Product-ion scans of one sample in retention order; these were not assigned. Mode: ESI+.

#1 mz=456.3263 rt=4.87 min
productMz <- c(103.081, 117.097, 131.075, 132.078, 189.117, 389.254)
abundance <- c(125, 31, 614, 56, 31, 1000)

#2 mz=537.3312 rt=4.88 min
productMz <- c(85.034, 126.027, 132.107, 135.122, 144.106, 147.083, 223.211, 251.180, 251.202, 287.226, 288.231, 325.241, 337.259, 353.241, 355.264, 358.207, 376.219, 411.326, 412.308, 413.312, 483.321, 535.307)
abundance <- c(203, 528, 54, 59, 187, 55, 55, 77, 57, 287, 75, 141, 95, 80, 90, 144, 82, 194, 1000, 292, 73, 75)

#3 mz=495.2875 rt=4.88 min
productMz <- c(108.053, 109.107, 159.122, 209.136, 211.154, 213.167, 227.145, 253.199, 269.193, 271.209, 272.211, 313.220, 319.244, 331.084, 337.256, 338.259, 379.301, 380.300, 397.315, 398.308, 442.299, 444.296)
abundance <- c(204, 394, 186, 240, 189, 248, 289, 381, 409, 828, 199, 193, 487, 525, 1000, 166, 613, 849, 347, 336, 424, 404)

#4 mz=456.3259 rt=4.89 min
productMz <- c(103.080, 131.075, 132.079, 389.253)
abundance <- c(102, 578, 39, 1000)

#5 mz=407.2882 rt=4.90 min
productMz <- c(119.091, 145.105, 147.121, 157.105, 159.121, 163.116, 173.137, 175.115, 185.136, 197.136, 199.154, 211.152, 213.167, 227.147, 333.224, 335.240, 351.235, 353.250, 354.254, 369.246, 371.262, 387.255)
abundance <- c(148, 242, 199, 233, 271, 185, 165, 224, 147, 211, 163, 173, 273, 166, 166, 308, 415, 1000, 243, 303, 313, 196)

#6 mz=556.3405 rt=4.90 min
productMz <- c(126.027, 159.121, 161.137, 162.059, 231.116, 253.199, 269.195, 349.292, 367.302, 377.286, 378.290, 395.297, 396.302, 455.316, 457.331, 458.333, 473.327, 502.301, 503.304, 513.220, 520.311, 531.230)
abundance <- c(150, 146, 161, 133, 121, 270, 222, 200, 263, 471, 152, 472, 193, 146, 1000, 231, 138, 594, 204, 300, 352, 292)

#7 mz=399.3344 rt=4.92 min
productMz <- c(105.075, 107.091, 109.106, 119.090, 133.106, 135.122, 145.106, 147.121, 157.105, 159.121, 161.137, 171.121, 173.137, 185.137, 199.152, 213.167, 225.167, 227.184, 255.214, 363.309, 381.318, 382.322)
abundance <- c(98, 173, 200, 133, 163, 110, 290, 149, 102, 280, 120, 171, 135, 108, 175, 328, 108, 179, 208, 98, 1000, 272)

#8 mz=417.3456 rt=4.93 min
productMz <- c(105.075, 107.090, 109.106, 119.091, 133.106, 145.105, 147.121, 159.122, 161.137, 171.121, 173.137, 185.137, 199.152, 201.167, 213.167, 215.183, 227.183, 253.198, 255.213, 381.318, 382.321, 399.328)
abundance <- c(144, 163, 191, 150, 152, 308, 243, 289, 148, 143, 192, 149, 228, 146, 315, 150, 255, 187, 267, 1000, 328, 488)

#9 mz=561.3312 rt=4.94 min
productMz <- c(85.034, 126.027, 133.106, 135.122, 144.107, 145.107, 149.137, 159.122, 162.116, 177.133, 239.183, 257.193, 275.205, 276.208, 279.163, 359.225, 377.235, 382.208, 400.218, 435.324, 436.308, 437.311)
abundance <- c(131, 320, 53, 40, 136, 46, 46, 55, 53, 52, 41, 54, 248, 51, 47, 47, 53, 42, 47, 175, 1000, 282)

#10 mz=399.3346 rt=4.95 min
productMz <- c(105.075, 107.090, 109.106, 119.090, 121.106, 133.106, 145.106, 147.122, 157.106, 159.121, 161.137, 171.121, 173.137, 185.136, 199.153, 213.167, 227.183, 254.205, 255.214, 273.224, 381.318, 382.322)
abundance <- c(110, 154, 222, 159, 120, 150, 320, 174, 155, 300, 134, 178, 151, 103, 185, 315, 182, 112, 210, 99, 1000, 284)

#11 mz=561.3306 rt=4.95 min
productMz <- c(85.034, 121.106, 126.027, 133.106, 144.107, 145.107, 159.122, 162.117, 177.132, 257.193, 275.204, 276.208, 337.256, 359.224, 377.236, 382.206, 428.299, 429.303, 435.324, 436.309, 437.311, 438.313)
abundance <- c(147, 47, 338, 68, 150, 57, 80, 51, 62, 58, 247, 54, 79, 52, 47, 42, 204, 79, 167, 1000, 310, 44)

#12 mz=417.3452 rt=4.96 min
productMz <- c(105.075, 107.091, 109.106, 119.091, 135.122, 145.106, 147.122, 157.106, 159.121, 161.137, 171.121, 173.137, 199.153, 213.167, 227.183, 241.198, 253.198, 255.214, 363.308, 381.318, 382.321, 399.327)
abundance <- c(148, 193, 233, 158, 136, 275, 223, 114, 267, 148, 123, 131, 203, 292, 248, 113, 218, 255, 155, 1000, 253, 384)

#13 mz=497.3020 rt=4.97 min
productMz <- c(109.106, 127.116, 145.105, 157.106, 159.122, 208.070, 211.152, 225.168, 251.183, 253.198, 255.215, 271.209, 281.230, 337.255, 363.307, 364.311, 380.297, 381.317, 382.321, 399.330, 417.337, 444.294)
abundance <- c(1000, 403, 170, 150, 156, 153, 156, 223, 172, 488, 635, 279, 217, 326, 941, 293, 246, 682, 193, 167, 196, 149)

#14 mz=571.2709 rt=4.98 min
productMz <- c(145.106, 182.084, 213.169, 245.157, 337.256, 355.265, 356.270, 373.277, 374.277, 381.320, 471.304, 517.234, 522.280, 522.783, 523.285, 535.243, 536.245, 553.252, 554.256, 555.252, 569.247, 571.262)
abundance <- c(21, 27, 19, 27, 32, 469, 146, 116, 32, 28, 33, 22, 46, 32, 21, 68, 23, 259, 92, 31, 61, 1000)

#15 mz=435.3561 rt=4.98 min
productMz <- c(105.075, 107.090, 109.107, 119.090, 133.105, 145.106, 147.122, 159.122, 161.137, 173.136, 199.153, 213.166, 215.181, 227.183, 241.199, 253.198, 254.203, 255.215, 381.319, 382.320, 399.329, 400.332)
abundance <- c(124, 162, 193, 190, 145, 234, 225, 343, 136, 135, 166, 247, 127, 216, 146, 251, 129, 270, 1000, 323, 478, 114)

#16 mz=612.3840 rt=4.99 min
productMz <- c(126.060, 138.060, 144.070, 148.080, 150.096, 166.091, 167.094, 168.070, 168.107, 180.104, 186.080, 204.090, 205.094, 273.162, 275.178, 291.174, 293.188, 553.252, 571.263, 572.267, 573.269, 589.274)
abundance <- c(410, 346, 101, 171, 73, 487, 49, 189, 298, 73, 255, 1000, 63, 89, 88, 121, 202, 82, 581, 196, 62, 125)

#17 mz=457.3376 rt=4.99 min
productMz <- c(95.092, 107.092, 109.105, 121.107, 131.075, 135.123, 145.105, 149.101, 150.104, 159.120, 161.135, 171.118, 189.129, 201.135, 203.145, 245.156, 387.238, 388.241, 389.253, 390.255, 455.316, 457.331)
abundance <- c(36, 44, 35, 42, 280, 35, 41, 563, 60, 36, 34, 36, 60, 59, 64, 51, 232, 66, 1000, 41, 46, 274)

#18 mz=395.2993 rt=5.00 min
productMz <- c(81.075, 109.106, 123.122, 135.084, 147.085, 151.081, 161.101, 163.080, 171.121, 175.080, 175.117, 189.131, 203.111, 227.182, 245.194, 255.178, 273.189, 330.247, 331.250, 359.272, 360.261, 377.283)
abundance <- c(296, 253, 219, 205, 558, 383, 305, 530, 248, 404, 352, 215, 273, 331, 490, 227, 421, 1000, 205, 877, 373, 971)

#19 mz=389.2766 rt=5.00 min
productMz <- c(81.077, 95.091, 107.090, 119.090, 121.106, 133.106, 135.122, 145.105, 147.121, 157.107, 159.121, 161.137, 171.121, 185.136, 211.150, 225.168, 253.200, 254.206, 353.251, 355.265, 371.262, 387.257)
abundance <- c(260, 311, 325, 312, 384, 411, 254, 494, 442, 453, 758, 481, 285, 341, 493, 266, 378, 316, 1000, 933, 378, 583)

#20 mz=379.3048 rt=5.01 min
productMz <- c(72.087, 81.077, 95.092, 109.107, 119.090, 133.107, 135.086, 145.106, 147.122, 149.137, 154.090, 161.103, 171.122, 194.123, 227.182, 245.193, 255.177, 269.189, 344.262, 361.287, 362.271, 363.279)
abundance <- c(264, 171, 395, 205, 185, 276, 167, 277, 246, 155, 203, 155, 225, 207, 269, 353, 173, 161, 625, 458, 1000, 176)

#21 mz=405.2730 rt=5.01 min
productMz <- c(95.091, 105.075, 121.106, 133.107, 143.090, 145.106, 147.121, 157.106, 159.121, 161.137, 185.137, 197.137, 211.152, 227.145, 333.221, 335.240, 351.236, 353.250, 368.316, 369.244, 371.261, 387.254)
abundance <- c(193, 196, 197, 290, 281, 276, 231, 252, 354, 253, 247, 285, 270, 259, 261, 195, 704, 1000, 311, 633, 338, 577)

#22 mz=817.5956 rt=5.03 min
productMz <- c(159.121, 337.255, 355.266, 356.269, 357.272, 373.276, 374.280, 391.287)
abundance <- c(49, 99, 1000, 279, 35, 634, 189, 38)

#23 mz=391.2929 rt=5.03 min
productMz <- c(105.075, 107.091, 109.106, 119.090, 121.106, 133.106, 135.122, 145.106, 147.121, 149.137, 159.121, 161.137, 173.137, 175.152, 177.131, 185.137, 195.141, 199.152, 213.168, 337.255, 355.266, 356.270)
abundance <- c(113, 112, 137, 145, 119, 214, 262, 195, 336, 135, 589, 352, 222, 117, 113, 129, 139, 184, 155, 153, 1000, 240)

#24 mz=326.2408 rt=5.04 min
productMz <- c(79.061, 81.075, 83.056, 86.102, 91.061, 93.076, 105.074, 107.091, 109.105, 117.073, 121.106, 131.090, 132.108, 133.105, 135.085, 135.122, 149.137, 151.117, 153.130, 159.122, 177.131, 324.236)
abundance <- c(61, 66, 79, 447, 81, 85, 70, 175, 52, 65, 59, 92, 243, 309, 53, 146, 149, 88, 61, 165, 105, 1000)

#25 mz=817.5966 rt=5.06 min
productMz <- c(159.121, 337.255, 353.250, 355.266, 356.269, 357.272, 371.261, 373.276, 374.280, 391.287)
abundance <- c(41, 104, 41, 1000, 273, 34, 35, 675, 193, 39)

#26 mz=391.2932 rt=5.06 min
productMz <- c(95.091, 105.075, 107.090, 109.106, 119.090, 121.106, 133.106, 135.121, 145.106, 147.122, 149.137, 159.122, 161.137, 173.137, 177.131, 185.137, 195.142, 199.152, 213.167, 337.256, 355.266, 356.270)
abundance <- c(108, 122, 138, 104, 151, 129, 174, 242, 182, 318, 138, 577, 339, 188, 128, 133, 147, 160, 178, 212, 1000, 254)

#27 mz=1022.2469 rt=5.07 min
productMz <- c(204.091, 337.255, 355.266, 356.269, 357.272, 373.276, 374.280, 375.284, 391.287, 392.290, 817.583)
abundance <- c(36, 66, 845, 210, 33, 1000, 264, 38, 155, 39, 34)

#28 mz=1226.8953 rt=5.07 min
productMz <- c(337.255, 355.266, 356.269, 373.276, 374.280, 375.283, 391.287, 392.291, 409.297, 817.583)
abundance <- c(44, 651, 165, 1000, 258, 35, 187, 44, 37, 64)

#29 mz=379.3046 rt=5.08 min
productMz <- c(81.076, 123.121, 135.085, 147.085, 151.080, 157.106, 161.101, 163.080, 171.121, 175.080, 175.116, 185.100, 189.095, 203.111, 227.183, 245.193, 255.178, 273.188, 344.262, 345.265, 361.288, 362.290)
abundance <- c(161, 151, 145, 424, 296, 162, 212, 400, 147, 387, 263, 170, 151, 191, 176, 398, 203, 405, 1000, 188, 960, 173)

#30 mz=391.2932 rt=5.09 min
productMz <- c(107.091, 109.106, 119.091, 121.106, 133.106, 135.122, 145.106, 147.121, 149.137, 159.121, 161.137, 173.137, 175.153, 185.137, 195.142, 199.152, 213.167, 254.206, 337.255, 353.251, 355.266, 356.270)
abundance <- c(122, 123, 138, 128, 172, 215, 164, 283, 126, 525, 341, 207, 121, 130, 130, 158, 155, 109, 240, 123, 1000, 235)

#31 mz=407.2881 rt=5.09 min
productMz <- c(145.106, 147.122, 157.107, 159.121, 171.121, 197.137, 199.153, 211.153, 225.165, 243.142, 245.156, 252.194, 253.198, 259.172, 299.202, 335.241, 351.235, 353.251, 354.254, 355.263, 371.261, 372.266)
abundance <- c(153, 84, 119, 144, 68, 98, 85, 102, 66, 96, 110, 90, 71, 67, 74, 115, 67, 1000, 246, 87, 511, 139)

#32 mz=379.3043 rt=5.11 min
productMz <- c(72.087, 109.107, 123.121, 129.075, 135.085, 147.085, 151.080, 157.106, 161.101, 163.080, 175.080, 175.116, 185.100, 203.111, 227.183, 245.193, 255.178, 273.188, 344.262, 345.265, 361.287, 362.287)
abundance <- c(192, 146, 160, 159, 173, 426, 304, 146, 201, 362, 380, 274, 154, 177, 185, 422, 185, 413, 1000, 202, 950, 168)

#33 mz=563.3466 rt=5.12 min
productMz <- c(85.034, 121.106, 126.027, 135.121, 144.107, 149.137, 162.117, 259.209, 277.220, 278.222, 361.241, 379.251, 384.223, 402.233, 437.340, 438.324, 439.327, 440.331)
abundance <- c(140, 84, 364, 78, 138, 39, 54, 47, 281, 61, 60, 107, 74, 74, 168, 1000, 295, 40)

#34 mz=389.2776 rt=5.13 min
productMz <- c(133.106, 143.090, 145.106, 147.122, 157.106, 159.122, 185.137, 197.136, 199.152, 209.137, 211.152, 225.168, 227.147, 245.157, 271.173, 317.230, 335.240, 336.243, 353.251, 354.254, 355.265, 371.261)
abundance <- c(246, 174, 233, 165, 245, 279, 171, 217, 185, 182, 182, 187, 233, 247, 186, 279, 785, 172, 1000, 227, 171, 304)

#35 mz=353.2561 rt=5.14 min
productMz <- c(143.090, 145.106, 157.106, 169.106, 170.113, 171.120, 183.121, 185.136, 196.129, 197.136, 199.152, 209.136, 225.168, 227.147, 235.152, 245.157, 253.162, 271.172, 285.188, 297.188, 317.230, 335.240)
abundance <- c(984, 1000, 757, 533, 331, 447, 607, 686, 329, 399, 482, 641, 640, 542, 851, 877, 602, 602, 354, 735, 489, 396)

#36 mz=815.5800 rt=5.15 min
productMz <- c(243.142, 245.157, 271.172, 307.245, 317.229, 335.240, 336.243, 337.254, 353.250, 354.254, 355.265, 356.269, 371.261, 372.264, 373.276, 374.280, 389.271, 390.275, 391.282, 407.282, 408.285)
abundance <- c(32, 75, 99, 43, 34, 201, 52, 45, 1000, 266, 418, 104, 516, 140, 300, 81, 574, 159, 37, 268, 77)

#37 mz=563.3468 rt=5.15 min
productMz <- c(85.035, 121.106, 126.027, 135.121, 144.106, 162.117, 259.209, 277.219, 278.223, 361.240, 379.249, 384.224, 402.231, 437.339, 438.324, 439.327, 440.331, 561.337)
abundance <- c(136, 78, 360, 83, 132, 48, 64, 275, 67, 57, 92, 76, 48, 156, 1000, 329, 41, 41)

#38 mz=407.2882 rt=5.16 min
productMz <- c(145.106, 147.121, 157.106, 159.122, 171.121, 185.137, 197.136, 199.152, 211.152, 213.168, 225.167, 227.147, 231.179, 243.142, 245.157, 307.246, 308.250, 325.256, 335.240, 353.251, 354.254, 371.261)
abundance <- c(199, 199, 146, 157, 119, 113, 211, 229, 116, 455, 111, 140, 138, 483, 165, 563, 128, 172, 342, 1000, 260, 314)

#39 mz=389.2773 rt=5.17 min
productMz <- c(107.091, 133.106, 135.121, 145.106, 147.121, 157.106, 159.122, 161.137, 173.137, 197.137, 199.152, 211.152, 225.168, 227.147, 243.142, 245.157, 317.230, 335.240, 353.251, 354.254, 355.265, 371.261)
abundance <- c(182, 310, 186, 311, 297, 240, 507, 208, 181, 249, 260, 233, 212, 197, 182, 235, 254, 665, 1000, 247, 523, 401)

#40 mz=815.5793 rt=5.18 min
productMz <- c(159.122, 335.240, 337.256, 343.266, 353.251, 354.254, 355.266, 356.270, 371.261, 372.264, 373.277, 374.280, 389.271, 390.275, 391.287, 392.290, 407.282, 408.285)
abundance <- c(53, 62, 135, 30, 309, 85, 1000, 235, 255, 69, 901, 224, 201, 55, 280, 68, 112, 31)

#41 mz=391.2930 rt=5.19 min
productMz <- c(95.091, 105.075, 107.091, 119.090, 121.106, 131.090, 133.106, 135.121, 145.106, 147.122, 159.121, 161.137, 173.137, 177.132, 185.137, 195.142, 199.152, 213.168, 337.256, 355.266, 356.269, 373.277)
abundance <- c(118, 196, 127, 130, 118, 158, 310, 194, 255, 252, 736, 226, 213, 105, 119, 123, 223, 177, 211, 1000, 251, 184)

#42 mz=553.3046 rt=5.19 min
productMz <- c(85.034, 105.075, 119.090, 122.032, 130.091, 131.091, 133.106, 135.121, 144.106, 145.106, 159.121, 164.042, 183.070, 187.152, 201.167, 243.152, 274.114, 331.193, 332.196, 376.253, 392.280, 424.252)
abundance <- c(1000, 132, 183, 298, 572, 289, 146, 134, 591, 211, 157, 184, 210, 272, 234, 159, 403, 761, 162, 134, 144, 192)

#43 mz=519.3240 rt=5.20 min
productMz <- c(447.295, 448.299, 449.301)
abundance <- c(1000, 244, 37)

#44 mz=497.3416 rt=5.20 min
productMz <- c(103.081, 117.096, 131.075, 132.078, 149.100, 175.136, 189.129)
abundance <- c(152, 61, 1000, 78, 122, 36, 53)

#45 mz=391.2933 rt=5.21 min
productMz <- c(95.091, 105.075, 107.091, 119.090, 121.106, 131.090, 133.106, 135.122, 145.106, 147.121, 159.122, 161.137, 173.137, 177.132, 185.137, 195.142, 199.152, 213.168, 337.256, 355.266, 356.270, 373.277)
abundance <- c(96, 161, 116, 104, 110, 125, 285, 184, 218, 225, 673, 218, 182, 95, 104, 116, 168, 152, 236, 1000, 243, 178)

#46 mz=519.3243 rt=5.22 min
productMz <- c(447.295, 448.299, 449.301)
abundance <- c(1000, 255, 36)

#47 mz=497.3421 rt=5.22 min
productMz <- c(85.070, 103.080, 117.096, 131.075, 132.078, 149.101, 189.129)
abundance <- c(32, 232, 50, 1000, 101, 78, 31)

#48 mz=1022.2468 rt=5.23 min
productMz <- c(337.256, 355.266, 356.269, 373.277, 374.280, 375.283, 391.287, 392.290, 393.293, 817.584, 818.587)
abundance <- c(76, 664, 167, 1000, 263, 38, 677, 185, 31, 61, 30)

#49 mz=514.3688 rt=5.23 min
productMz <- c(103.081, 112.118, 117.096, 131.075, 132.078, 146.100, 189.116, 259.184, 287.180, 447.294)
abundance <- c(152, 46, 44, 869, 69, 38, 73, 159, 53, 1000)

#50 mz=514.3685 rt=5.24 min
productMz <- c(103.080, 112.116, 117.095, 131.075, 132.078, 189.117, 259.184, 287.179, 447.295)
abundance <- c(182, 34, 39, 768, 73, 54, 134, 34, 1000)

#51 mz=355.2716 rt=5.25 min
productMz <- c(105.075, 107.090, 119.090, 121.106, 133.106, 135.121, 143.090, 145.106, 147.122, 157.107, 159.122, 161.137, 171.121, 173.136, 179.038, 185.137, 197.138, 199.151, 213.167, 225.168, 353.251, 355.267)
abundance <- c(227, 245, 171, 179, 247, 172, 260, 468, 316, 242, 478, 277, 222, 209, 1000, 243, 174, 270, 191, 182, 301, 665)

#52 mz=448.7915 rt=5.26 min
productMz <- c(109.106, 121.106, 133.105, 135.121, 145.105, 147.121, 159.121, 161.139, 195.143, 199.153, 337.257, 353.251, 355.266, 356.270, 373.278, 411.223, 429.234, 430.235, 445.227, 446.281, 446.783, 447.245)
abundance <- c(54, 65, 105, 74, 96, 74, 133, 64, 64, 53, 56, 68, 276, 96, 97, 55, 264, 54, 86, 80, 60, 1000)

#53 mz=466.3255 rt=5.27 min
productMz <- c(85.034, 123.049, 124.052, 137.066, 144.106, 145.106, 149.063, 159.121, 163.080, 277.220, 278.225, 305.214, 306.219, 323.226, 355.266, 407.245, 408.248, 429.231, 430.234, 446.280, 447.244, 448.247)
abundance <- c(482, 930, 89, 46, 164, 41, 50, 57, 72, 252, 37, 1000, 220, 42, 104, 208, 55, 116, 40, 68, 424, 95)

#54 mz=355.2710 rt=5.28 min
productMz <- c(105.075, 109.107, 119.090, 121.107, 131.090, 133.105, 143.089, 145.106, 147.120, 157.105, 159.121, 161.137, 171.123, 173.136, 175.150, 179.038, 185.137, 199.152, 213.167, 225.165, 235.150, 353.245)
abundance <- c(296, 231, 498, 342, 365, 413, 355, 612, 351, 396, 710, 384, 334, 270, 289, 1000, 390, 429, 328, 224, 267, 526)

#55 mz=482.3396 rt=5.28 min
productMz <- c(75.033, 92.058, 145.106, 159.122, 161.136, 162.117, 174.099, 199.152, 213.168, 227.182, 241.198, 295.243, 319.245, 335.192, 337.255, 338.259, 353.203, 355.263, 428.301, 429.303, 446.312, 447.312)
abundance <- c(292, 160, 146, 157, 166, 256, 226, 166, 196, 153, 122, 138, 242, 521, 860, 276, 442, 115, 1000, 356, 308, 122)

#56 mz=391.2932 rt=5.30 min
productMz <- c(105.075, 107.091, 119.090, 121.105, 133.106, 135.122, 145.106, 147.121, 157.106, 159.121, 161.137, 173.137, 185.137, 197.137, 199.152, 213.167, 337.254, 353.250, 354.254, 355.266, 356.269, 371.261)
abundance <- c(263, 225, 184, 188, 373, 244, 394, 327, 181, 845, 259, 215, 200, 421, 314, 193, 244, 962, 237, 1000, 249, 314)

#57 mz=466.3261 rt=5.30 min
productMz <- c(85.034, 123.049, 124.052, 137.065, 144.107, 147.122, 159.122, 161.138, 163.079, 277.220, 278.223, 305.214, 306.217, 353.248, 355.264, 407.244, 408.248, 429.234, 446.281, 447.245, 448.246, 463.236)
abundance <- c(529, 954, 56, 80, 191, 91, 84, 66, 80, 251, 55, 1000, 237, 72, 137, 244, 62, 128, 58, 440, 104, 137)

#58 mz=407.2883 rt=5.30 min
productMz <- c(133.106, 135.121, 145.105, 147.122, 157.106, 159.122, 161.137, 171.121, 173.136, 185.137, 197.136, 199.152, 213.167, 245.157, 259.173, 335.240, 353.250, 354.253, 355.265, 356.269, 371.261, 372.264)
abundance <- c(109, 138, 190, 159, 132, 365, 161, 98, 118, 127, 119, 160, 115, 127, 121, 148, 1000, 274, 514, 101, 691, 211)

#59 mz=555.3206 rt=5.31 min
productMz <- c(85.034, 91.059, 105.075, 119.090, 122.032, 130.055, 130.091, 133.106, 144.107, 147.121, 160.047, 164.042, 183.070, 189.168, 190.171, 203.183, 243.148, 333.209, 334.210, 394.298, 426.269, 553.295)
abundance <- c(517, 156, 251, 443, 405, 1000, 197, 260, 613, 141, 227, 274, 155, 829, 168, 128, 200, 699, 142, 195, 203, 119)

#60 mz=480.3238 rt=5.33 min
productMz <- c(75.032, 92.058, 176.111, 199.152, 209.136, 227.147, 253.162, 289.193, 317.229, 318.234, 335.196, 335.240, 336.242, 353.250, 354.253, 414.302, 426.285, 427.289, 444.294, 445.299, 462.305, 463.309)
abundance <- c(200, 96, 164, 103, 175, 260, 108, 175, 437, 106, 111, 1000, 291, 329, 121, 86, 353, 132, 443, 194, 361, 149)

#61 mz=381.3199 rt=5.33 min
productMz <- c(72.087, 123.084, 135.086, 147.085, 149.099, 151.080, 163.080, 164.080, 165.095, 175.116, 177.095, 187.116, 191.114, 247.210, 257.193, 275.204, 292.230, 346.277, 347.280, 363.303, 364.305, 365.316)
abundance <- c(87, 94, 178, 91, 127, 566, 560, 86, 106, 163, 95, 79, 99, 176, 203, 412, 243, 939, 211, 1000, 191, 87)

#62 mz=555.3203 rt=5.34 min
productMz <- c(85.034, 105.075, 119.090, 122.032, 130.055, 130.089, 133.104, 144.107, 147.121, 160.048, 162.025, 164.042, 183.070, 189.168, 190.171, 203.183, 243.148, 333.209, 334.212, 394.301, 426.271, 553.295)
abundance <- c(772, 325, 525, 377, 988, 247, 320, 568, 213, 259, 176, 266, 258, 761, 172, 256, 192, 1000, 343, 200, 168, 316)

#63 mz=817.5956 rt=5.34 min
productMz <- c(159.121, 337.255, 338.258, 353.250, 354.253, 355.266, 356.269, 357.272, 371.260, 372.264, 373.276, 374.280, 375.283, 389.271, 391.287, 409.297)
abundance <- c(46, 109, 31, 150, 45, 1000, 259, 31, 179, 55, 902, 253, 32, 46, 109, 35)

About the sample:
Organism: Mus musculus
MS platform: impact
Study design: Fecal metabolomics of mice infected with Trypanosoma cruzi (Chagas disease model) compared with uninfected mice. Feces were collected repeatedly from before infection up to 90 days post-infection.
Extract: 50% methanol
Infection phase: post
Latitude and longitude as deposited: 32.84 N, 117.26 W
Health: Chagas disease (infected)
Method: LC-MS C18 positive ESI, maXis Impact
Time: day 21 post-infection
Treatment: Trypanosoma cruzi infection (CL+Luc)
Material: feces
Tags: Chagas, fecal, Trypanosoma cruzi
